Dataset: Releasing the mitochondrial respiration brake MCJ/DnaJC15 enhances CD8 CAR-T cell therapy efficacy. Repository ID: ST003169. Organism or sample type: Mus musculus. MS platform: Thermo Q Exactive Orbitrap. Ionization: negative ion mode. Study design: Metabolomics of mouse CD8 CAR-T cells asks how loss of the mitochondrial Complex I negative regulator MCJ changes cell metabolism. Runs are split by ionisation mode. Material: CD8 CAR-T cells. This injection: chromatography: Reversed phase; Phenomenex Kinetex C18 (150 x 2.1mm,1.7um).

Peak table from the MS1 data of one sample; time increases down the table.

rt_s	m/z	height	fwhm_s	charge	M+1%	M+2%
124	297.047	1.8e5	5	-	-	-
124	327.254	1.7e5	3	-	-	-
124	215.051	1.5e5	4	-	-	-
124	914.575	1.3e5	5	-	-	-
124	443.265	1.1e5	2	-	-	-
124	165.128	1.1e5	3	-	-	-
124	191.108	6.1e5	4	-	-	-
124	125.097	2.5e5	3	-	-	-
124	154.096	1.6e5	3	-	-	-
124	477.271	1.4e5	12	-	-	-
124	375.239	1.1e5	5	-	-	-
124	891.544	4.2e5	14	-	-	-
124	383.175	3.8e5	14	-	-	-
124	874.544	2.5e5	15	-	-	-
124	832.514	1.4e5	13	-	-	-
124	837.541	1.4e5	11	-	-	-
124	339.218	1.3e5	2	-	-	-
124	826.524	1.2e5	3	-	-	-
124	896.529	1.0e5	3	-	-	-
124	784.478	1.0e5	3	-	-	-
124	181.051	9.7e4	4	-	-	-
124	201.077	8.9e4	4	-	-	-
125	807.501	3.1e5	11	-	-	-
125	125.024	2.7e5	13	-	-	-
125	443.142	2.5e5	22	-	-	-
125	788.536	2.4e5	11	-	-	-
125	602.346	2.1e5	8	-	-	-
125	782.498	2.1e5	12	1	58	-
125	361.223	1.9e5	5	-	-	-
125	281.176	1.7e5	7	-	-	-
125	473.403	1.6e5	4	-	-	-
125	99.082	1.6e5	5	-	-	-
125	791.506	1.5e5	9	-	-	-
125	385.223	1.5e5	11	-	-	-
125	520.304	1.2e5	4	-	-	-
125	303.181	1.0e5	1	-	-	-
125	571.313	9.9e4	2	-	-	-
125	265.144	4.6e5	12	-	-	-
125	820.514	3.0e5	15	1	54	-
125	237.150	2.3e5	4	-	-	-
125	399.239	1.6e5	14	-	-	-
125	230.184	1.3e5	4	-	-	-
125	135.082	1.1e5	2	-	-	-
125	405.249	1.0e5	6	-	-	-
125	429.180	6.0e5	18	1	22	-
125	928.556	1.9e5	12	1	53	-
125	181.123	1.6e5	10	-	-	-
125	936.545	1.5e5	12	-	-	-
125	208.110	1.4e5	2	-	-	-
125	293.140	1.2e5	8	-	-	-
125	391.234	1.1e5	5	-	-	-
125	389.255	8.5e4	2	-	-	-
125	887.549	5.1e5	13	-	-	-
125	212.075	2.8e5	3	-	-	-
125	210.122	2.7e5	4	-	-	-
125	359.262	1.7e5	10	-	-	-
125	899.549	1.5e5	9	-	-	-
125	932.585	1.1e5	8	-	-	-
125	625.356	8.3e4	3	-	-	-
126	287.223	5.5e5	3	1	19	-
126	144.111	1.4e5	3	-	-	-
126	917.559	9.6e4	4	-	-	-
126	686.404	8.9e4	4	-	-	-
126	562.315	8.5e4	4	-	-	-
126	816.576	4.2e5	14	-	-	-
126	251.165	2.3e5	7	-	-	-
126	224.166	2.0e5	3	-	-	-
126	259.137	1.6e5	3	-	-	-
126	92.726	1.5e5	10	-	-	-
126	596.393	1.0e5	2	-	-	-
126	329.161	1.0e5	1	-	-	-
126	315.218	9.7e4	6	-	-	-
126	353.233	9.3e4	2	-	-	-
126	165.056	8.3e4	2	-	-	-
126	742.539	8.2e4	2	-	-	-
126	173.118	7.2e4	3	-	-	-
126	905.559	4.7e5	16	-	-	-
126	223.028	4.0e5	4	-	-	-
126	179.108	3.0e5	4	-	-	-
126	420.154	1.9e5	4	-	-	-
126	607.440	1.5e5	3	-	-	-
126	445.187	1.3e5	2	-	-	-
126	585.328	1.1e5	2	-	-	-
126	431.265	9.0e4	4	-	-	-
126	141.019	7.2e4	2	-	-	-
127	559.440	5.4e5	3	-	-	-
127	261.150	1.4e5	8	-	-	-
127	656.377	9.3e4	1	-	-	-
127	366.164	2.2e5	15	-	-	-
127	746.462	2.1e5	9	-	-	-
127	391.270	1.3e5	5	-	-	-
127	167.071	1.0e5	16	-	-	-
127	501.271	9.9e4	3	-	-	-
127	101.061	8.3e4	2	-	-	-
127	195.139	4.8e5	3	-	-	-
127	263.129	3.2e5	11	-	-	-
127	808.514	3.0e5	12	-	-	-
127	295.192	1.7e5	9	-	-	-
127	253.051	1.2e5	1	-	-	-
127	378.301	1.0e5	1	-	-	-
